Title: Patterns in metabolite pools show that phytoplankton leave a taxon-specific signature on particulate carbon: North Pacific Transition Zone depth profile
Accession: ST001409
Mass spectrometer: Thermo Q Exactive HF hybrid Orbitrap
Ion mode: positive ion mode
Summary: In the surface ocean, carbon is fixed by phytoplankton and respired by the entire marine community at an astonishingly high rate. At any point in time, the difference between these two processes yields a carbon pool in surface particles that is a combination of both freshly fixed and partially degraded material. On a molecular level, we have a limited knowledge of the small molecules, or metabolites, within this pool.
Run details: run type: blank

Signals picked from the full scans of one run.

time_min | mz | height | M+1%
9.36 | 322.848 | 1.1e5 | -
9.36 | 439.211 | 3.5e4 | -
9.38 | 335.985 | 1.3e5 | -
9.38 | 444.867 | 1.0e5 | -
9.38 | 147.978 | 3.9e4 | -
9.38 | 93.045 | 3.4e4 | -
9.38 | 161.096 | 3.2e4 | -
9.39 | 221.898 | 6.7e4 | -
9.39 | 456.885 | 4.5e4 | -
9.39 | 107.073 | 3.4e4 | -
9.41 | 180.045 | 1.8e5 | -
9.41 | 176.128 | 1.7e5 | -
9.41 | 152.074 | 1.4e5 | -
9.41 | 188.958 | 1.2e5 | -
9.41 | 442.869 | 1.1e5 | -
9.41 | 190.957 | 9.9e4 | -
9.41 | 192.888 | 8.7e4 | -
9.41 | 104.107 | 8.5e4 | -
9.41 | 326.844 | 6.5e4 | -
9.41 | 496.119 | 5.7e4 | -
9.41 | 226.108 | 5.3e4 | -
9.41 | 62.982 | 5.0e4 | -
9.41 | 458.883 | 4.8e4 | -
9.41 | 760.159 | 4.7e4 | -
9.41 | 284.161 | 4.6e4 | -
9.41 | 445.667 | 4.2e4 | -
9.41 | 601.663 | 4.2e4 | -
9.41 | 446.865 | 4.0e4 | -
9.41 | 180.077 | 3.7e4 | -
9.41 | 122.081 | 3.4e4 | -
9.42 | 250.051 | 2.4e5 | -
9.42 | 130.967 | 1.8e5 | -
9.42 | 315.159 | 1.3e5 | -
9.42 | 549.071 | 1.2e5 | -
9.42 | 128.954 | 9.4e4 | -
9.42 | 211.300 | 7.5e4 | -
9.42 | 212.033 | 6.8e4 | -
9.42 | 219.899 | 6.7e4 | -
9.42 | 256.059 | 5.9e4 | -
9.42 | 99.045 | 5.3e4 | -
9.42 | 290.035 | 5.3e4 | -
9.42 | 167.007 | 5.2e4 | -
9.42 | 181.097 | 4.4e4 | -
9.42 | 200.103 | 4.2e4 | -
9.42 | 422.184 | 3.6e4 | -
9.44 | 424.187 | 2.2e5 | -
9.44 | 656.254 | 1.7e5 | 36
9.44 | 259.129 | 1.2e5 | -
9.44 | 291.069 | 1.0e5 | -
9.44 | 304.159 | 1.0e5 | -
9.44 | 272.970 | 6.5e4 | -
9.44 | 63.058 | 5.4e4 | -
9.44 | 188.092 | 5.1e4 | -
9.44 | 405.200 | 4.7e4 | -
9.44 | 398.994 | 4.3e4 | -
9.44 | 232.138 | 4.2e4 | -
9.44 | 243.207 | 4.1e4 | -
9.44 | 130.106 | 3.4e4 | -
9.44 | 118.062 | 3.3e4 | -
9.44 | 284.197 | 3.3e4 | -
9.45 | 165.009 | 1.1e5 | -
9.45 | 84.045 | 5.5e4 | -
9.45 | 194.129 | 4.9e4 | -
9.45 | 192.139 | 4.5e4 | -
9.45 | 146.092 | 4.1e4 | -
9.45 | 173.129 | 4.1e4 | -
9.45 | 285.030 | 3.9e4 | -
9.45 | 240.143 | 3.9e4 | -
9.45 | 275.104 | 3.8e4 | -
9.45 | 228.069 | 3.3e4 | -
9.45 | 150.092 | 3.2e4 | -
9.47 | 425.178 | 1.2e5 | -
9.47 | 336.613 | 7.8e4 | -
9.47 | 497.119 | 6.7e4 | -
9.47 | 414.989 | 5.9e4 | -
9.47 | 312.910 | 5.3e4 | -
9.47 | 416.178 | 4.7e4 | -
9.47 | 64.065 | 4.5e4 | -
9.47 | 207.018 | 3.8e4 | -
9.47 | 313.996 | 3.6e4 | -
9.47 | 155.118 | 3.6e4 | -
9.47 | 200.981 | 3.5e4 | -
9.47 | 193.002 | 3.4e4 | -
9.47 | 107.050 | 3.4e4 | -
9.48 | 97.992 | 1.6e5 | -
9.48 | 503.124 | 1.3e5 | 23
9.48 | 236.073 | 1.3e5 | -
9.48 | 428.276 | 7.2e4 | -
9.48 | 550.709 | 6.0e4 | -
9.48 | 340.123 | 5.8e4 | -
9.48 | 474.144 | 5.2e4 | -
9.48 | 442.157 | 4.3e4 | -
9.48 | 91.030 | 4.3e4 | -
9.48 | 561.082 | 4.3e4 | -
9.50 | 134.081 | 2.1e5 | -
9.50 | 488.178 | 1.1e5 | -
9.50 | 277.199 | 5.5e4 | -
9.50 | 195.113 | 4.9e4 | -
9.50 | 159.113 | 4.0e4 | -
9.50 | 172.097 | 3.1e4 | -
9.51 | 176.092 | 7.5e4 | -
9.51 | 85.052 | 4.0e4 | -
9.51 | 161.096 | 3.4e4 | -
9.51 | 365.592 | 3.1e4 | -
9.53 | 339.621 | 2.3e5 | -
9.53 | 96.064 | 1.7e5 | -
9.53 | 271.129 | 1.4e5 | -
9.53 | 242.223 | 4.7e4 | -
9.53 | 132.182 | 4.2e4 | -
9.53 | 202.108 | 4.0e4 | -
9.53 | 261.160 | 3.2e4 | -
9.54 | 80.948 | 1.1e5 | -
9.54 | 275.144 | 7.4e4 | -
9.54 | 128.119 | 4.1e4 | -
9.54 | 154.087 | 4.1e4 | -
9.54 | 212.258 | 3.6e4 | -
9.54 | 243.135 | 3.3e4 | -
9.56 | 195.121 | 7.5e4 | -
9.56 | 132.214 | 4.4e4 | -
9.56 | 501.149 | 4.0e4 | -
9.56 | 179.126 | 3.5e4 | -
9.56 | 284.295 | 3.3e4 | -
9.56 | 214.943 | 3.2e4 | -
9.57 | 268.079 | 1.4e5 | -
9.57 | 187.144 | 1.3e5 | -
9.57 | 368.601 | 6.4e4 | -
9.57 | 176.082 | 4.4e4 | -
9.57 | 256.264 | 4.4e4 | -
9.57 | 351.991 | 4.2e4 | -
9.57 | 211.867 | 3.8e4 | -
9.57 | 167.118 | 3.2e4 | -
9.59 | 224.128 | 1.8e5 | -
9.59 | 277.089 | 1.8e5 | -
9.59 | 349.995 | 7.0e4 | -
9.59 | 315.044 | 6.1e4 | -
9.59 | 86.072 | 5.4e4 | -
9.59 | 272.134 | 4.3e4 | -
9.59 | 204.125 | 4.2e4 | -
9.59 | 152.118 | 3.5e4 | -
9.59 | 174.076 | 3.4e4 | -
9.60 | 248.102 | 1.1e5 | -
9.60 | 294.033 | 9.7e4 | -
9.60 | 223.977 | 9.2e4 | -
9.60 | 479.167 | 7.5e4 | -
9.60 | 457.185 | 6.3e4 | -
9.60 | 201.135 | 5.2e4 | -
9.60 | 163.075 | 4.4e4 | -
9.60 | 101.060 | 4.4e4 | -
9.60 | 385.197 | 3.5e4 | -
9.60 | 220.133 | 3.4e4 | -
9.62 | 120.066 | 7.6e4 | -
9.62 | 131.711 | 6.7e4 | -
9.62 | 132.495 | 5.7e4 | -
9.63 | 122.548 | 5.1e4 | -
9.63 | 106.065 | 3.6e4 | -
9.63 | 329.280 | 3.4e4 | -
9.63 | 152.042 | 3.2e4 | -
9.65 | 231.098 | 5.7e4 | -
9.65 | 270.148 | 5.0e4 | -
9.65 | 131.990 | 4.2e4 | -
9.65 | 91.095 | 3.6e4 | -
9.66 | 148.043 | 1.8e5 | -
9.66 | 124.040 | 1.0e5 | -
9.66 | 260.113 | 8.5e4 | -
9.66 | 229.155 | 5.6e4 | -
9.66 | 192.139 | 4.1e4 | -
9.66 | 95.086 | 3.8e4 | -
9.66 | 122.097 | 3.3e4 | -
9.66 | 159.077 | 3.2e4 | -
9.68 | 119.050 | 4.5e4 | -
9.68 | 177.114 | 4.0e4 | -
9.68 | 160.061 | 3.3e4 | -
9.69 | 184.108 | 1.6e5 | -
9.71 | 151.062 | 1.3e5 | -
9.71 | 161.100 | 9.2e4 | -
9.71 | 256.082 | 8.6e4 | -
9.71 | 82.946 | 4.2e4 | -
9.71 | 100.051 | 4.0e4 | -
9.71 | 252.144 | 3.2e4 | -
9.72 | 136.076 | 1.7e5 | -
9.72 | 189.124 | 8.5e4 | -
9.72 | 447.692 | 5.9e4 | 54
9.72 | 136.022 | 5.4e4 | -
9.72 | 439.211 | 5.2e4 | -
9.72 | 274.274 | 5.0e4 | -
9.74 | 123.044 | 6.8e4 | -
9.75 | 95.025 | 1.6e5 | -
9.75 | 592.204 | 5.5e4 | -
9.77 | 135.163 | 1.4e5 | -
9.77 | 135.130 | 1.1e5 | -
9.77 | 138.973 | 9.5e4 | -
9.77 | 296.606 | 9.2e4 | -
9.77 | 168.052 | 7.3e4 | -
9.77 | 215.103 | 5.3e4 | -
9.77 | 200.092 | 4.2e4 | -
9.78 | 165.055 | 1.3e5 | -
9.78 | 82.066 | 5.2e4 | -
9.80 | 134.931 | 1.4e5 | -
9.80 | 62.019 | 1.4e5 | -
9.80 | 227.514 | 9.1e4 | -
9.80 | 195.093 | 9.1e4 | -
9.80 | 91.030 | 5.1e4 | -
9.80 | 288.203 | 3.9e4 | -
9.81 | 176.128 | 1.7e5 | -
9.81 | 155.011 | 1.1e5 | -
9.81 | 227.510 | 9.5e4 | -
9.81 | 98.985 | 4.2e4 | -
9.83 | 114.055 | 1.6e5 | -
9.83 | 233.125 | 7.7e4 | -
9.83 | 142.061 | 7.2e4 | -
9.83 | 139.042 | 4.7e4 | -
9.84 | 71.050 | 9.9e4 | -
9.84 | 174.113 | 9.2e4 | -
9.84 | 230.150 | 5.8e4 | -
9.84 | 71.013 | 4.6e4 | -
9.86 | 113.060 | 1.4e5 | -
9.86 | 298.111 | 1.3e5 | -
9.86 | 99.045 | 1.2e5 | -
9.86 | 578.274 | 5.8e4 | -
9.87 | 62.019 | 1.7e5 | -
9.87 | 61.011 | 1.6e5 | -
9.87 | 120.024 | 1.5e5 | -
9.87 | 103.039 | 4.7e4 | -
9.89 | 73.029 | 1.3e5 | -
9.89 | 88.022 | 7.2e4 | -
9.89 | 65.023 | 6.1e4 | -
9.89 | 124.076 | 4.4e4 | -
9.90 | 134.901 | 6.4e4 | -
9.92 | 62.019 | 1.4e5 | -
9.92 | 134.964 | 6.1e4 | -
9.92 | 439.211 | 3.5e4 | -
9.93 | 185.030 | 1.1e5 | -
9.93 | 153.077 | 5.5e4 | -
9.93 | 96.056 | 4.3e4 | -
9.93 | 127.062 | 3.8e4 | -
9.93 | 215.041 | 3.8e4 | -
9.93 | 60.056 | 3.6e4 | -
9.95 | 100.040 | 1.8e5 | -
9.95 | 164.126 | 1.3e5 | -
9.95 | 157.170 | 1.2e5 | -
9.95 | 163.098 | 8.5e4 | -
9.95 | 147.047 | 7.8e4 | -
9.95 | 212.895 | 7.6e4 | -
9.95 | 192.077 | 6.2e4 | -
9.95 | 158.154 | 5.0e4 | -
9.95 | 359.182 | 5.0e4 | -
9.95 | 200.981 | 4.9e4 | -
9.95 | 89.035 | 3.2e4 | -
9.96 | 182.060 | 1.5e5 | -
9.96 | 148.097 | 8.8e4 | -
9.96 | 180.073 | 8.0e4 | -
9.96 | 289.140 | 6.9e4 | -
9.96 | 109.102 | 3.2e4 | -
9.98 | 131.082 | 1.1e5 | -
9.98 | 130.063 | 6.6e4 | -
9.98 | 358.169 | 5.7e4 | -
9.98 | 107.061 | 4.0e4 | -
9.98 | 228.123 | 3.8e4 | -
9.98 | 714.030 | 3.5e4 | -
9.99 | 249.185 | 4.9e4 | -
9.99 | 115.095 | 3.2e4 | -
10.01 | 150.103 | 5.6e4 | -
10.01 | 210.087 | 4.6e4 | -
10.03 | 161.092 | 2.1e5 | -
10.03 | 357.166 | 1.9e5 | -
10.03 | 124.076 | 4.7e4 | -
10.03 | 127.050 | 4.5e4 | -
10.03 | 196.144 | 4.3e4 | -
10.03 | 169.097 | 3.7e4 | -
10.03 | 230.150 | 3.5e4 | -
10.04 | 117.147 | 1.6e5 | -
10.04 | 166.136 | 1.3e5 | -
10.04 | 242.222 | 9.4e4 | -
10.04 | 178.097 | 4.1e4 | -
10.04 | 192.139 | 3.7e4 | -
10.04 | 175.098 | 3.7e4 | -
10.04 | 122.060 | 3.6e4 | -
10.04 | 204.124 | 3.3e4 | -
10.04 | 139.098 | 3.3e4 | -
10.06 | 447.692 | 7.6e4 | -
10.07 | 163.075 | 3.3e4 | -
10.07 | 146.081 | 3.2e4 | -
10.09 | 260.113 | 1.9e5 | -
10.09 | 147.113 | 8.3e4 | -
10.09 | 182.094 | 7.7e4 | -
10.09 | 231.074 | 6.7e4 | -
10.09 | 150.113 | 5.4e4 | -
10.09 | 106.066 | 3.6e4 | -
10.09 | 198.076 | 3.4e4 | -
10.09 | 98.097 | 3.2e4 | -
10.10 | 200.092 | 1.3e5 | -
10.10 | 182.067 | 6.6e4 | -
10.10 | 165.102 | 5.5e4 | -
10.10 | 167.154 | 5.4e4 | -
10.10 | 218.114 | 4.0e4 | -
10.10 | 172.133 | 3.8e4 | -
10.10 | 279.159 | 3.8e4 | -
10.10 | 185.128 | 3.6e4 | -
10.12 | 228.087 | 5.9e4 | -
10.12 | 180.113 | 4.9e4 | -
10.12 | 367.547 | 4.5e4 | -
10.12 | 469.705 | 3.3e4 | -
10.13 | 716.026 | 7.5e4 | -
10.13 | 134.094 | 5.3e4 | -
10.13 | 210.076 | 5.2e4 | -
10.13 | 350.181 | 4.7e4 | -
10.13 | 137.071 | 3.7e4 | -
10.13 | 384.221 | 3.4e4 | -
10.13 | 135.067 | 3.2e4 | -
10.13 | 422.184 | 3.2e4 | -
10.15 | 217.107 | 4.9e4 | -
10.15 | 170.048 | 4.5e4 | -
10.15 | 179.126 | 4.1e4 | -
10.15 | 227.139 | 3.5e4 | -
10.15 | 149.060 | 3.3e4 | -
10.16 | 720.020 | 6.9e4 | -
10.16 | 91.030 | 5.0e4 | -
10.16 | 158.118 | 4.5e4 | -
10.16 | 216.085 | 4.2e4 | -
10.16 | 759.090 | 3.6e4 | -
10.16 | 191.128 | 3.5e4 | -
10.18 | 149.112 | 6.5e4 | -
10.18 | 146.093 | 4.4e4 | -
10.18 | 137.107 | 4.2e4 | -
10.19 | 288.290 | 3.2e4 | -
10.21 | 341.109 | 9.5e4 | -
10.21 | 144.066 | 6.8e4 | -
10.21 | 113.035 | 4.9e4 | -
10.21 | 187.108 | 3.8e4 | -
10.21 | 120.091 | 3.6e4 | -
10.22 | 175.108 | 5.7e4 | -
10.22 | 103.039 | 4.1e4 | -
10.22 | 170.129 | 4.1e4 | -
10.22 | 259.255 | 4.0e4 | -
10.22 | 126.092 | 3.8e4 | -
10.22 | 143.064 | 3.6e4 | -
10.24 | 98.061 | 4.6e4 | -
10.24 | 210.113 | 3.2e4 | -
10.24 | 96.081 | 3.1e4 | -
10.24 | 208.133 | 3.1e4 | -
10.25 | 230.150 | 4.4e4 | -
10.25 | 193.109 | 3.9e4 | -
10.25 | 232.119 | 3.9e4 | -
10.25 | 448.193 | 3.8e4 | -
10.25 | 581.559 | 3.7e4 | -
10.27 | 148.097 | 1.5e5 | -
10.27 | 143.154 | 7.0e4 | -
10.27 | 273.138 | 4.1e4 | -
10.27 | 388.142 | 3.8e4 | -
10.27 | 109.102 | 3.2e4 | -
10.29 | 199.181 | 3.8e4 | -
10.30 | 97.029 | 4.1e4 | -
10.30 | 72.045 | 3.6e4 | -
10.30 | 168.077 | 3.5e4 | -
10.30 | 526.560 | 3.2e4 | -
10.32 | 228.207 | 3.7e4 | -
10.32 | 93.055 | 3.6e4 | -
10.33 | 189.124 | 4.0e4 | -
10.35 | 255.108 | 1.2e5 | -
10.35 | 63.027 | 1.1e5 | -
10.35 | 128.071 | 1.1e5 | -
10.35 | 130.123 | 9.6e4 | -
10.35 | 245.084 | 8.7e4 | -
10.35 | 157.026 | 5.1e4 | -
10.35 | 180.102 | 3.2e4 | -
10.36 | 336.165 | 1.1e5 | -
10.36 | 163.060 | 3.4e4 | -
10.38 | 168.961 | 3.5e4 | -
10.38 | 181.108 | 3.3e4 | -
10.38 | 145.986 | 3.2e4 | -
10.39 | 189.076 | 1.9e5 | -
10.39 | 250.129 | 1.5e5 | -
10.39 | 141.102 | 3.3e4 | -
10.39 | 122.097 | 3.2e4 | -
10.41 | 163.079 | 1.7e5 | -
10.41 | 101.060 | 6.4e4 | -
10.42 | 166.053 | 1.3e5 | -
10.42 | 225.079 | 4.0e4 | -
10.42 | 115.095 | 3.7e4 | -
10.44 | 169.072 | 2.0e5 | -
10.44 | 158.118 | 6.6e4 | -
10.45 | 576.564 | 4.5e4 | -
10.45 | 134.071 | 3.5e4 | -
10.45 | 199.014 | 3.4e4 | -
10.47 | 196.061 | 7.7e4 | -
10.47 | 251.058 | 5.8e4 | -
10.47 | 195.088 | 4.2e4 | -
10.48 | 91.095 | 3.8e4 | -
10.48 | 444.556 | 3.3e4 | -
10.48 | 190.144 | 3.3e4 | -
10.50 | 162.043 | 7.6e4 | -
10.50 | 343.006 | 3.3e4 | -
10.51 | 446.553 | 5.7e4 | -
10.51 | 180.159 | 3.7e4 | -
10.53 | 108.081 | 4.8e4 | -
10.53 | 206.085 | 4.4e4 | -
10.53 | 180.037 | 4.0e4 | -
10.55 | 165.058 | 1.3e5 | -
10.55 | 161.063 | 8.5e4 | -
10.55 | 755.096 | 3.7e4 | -
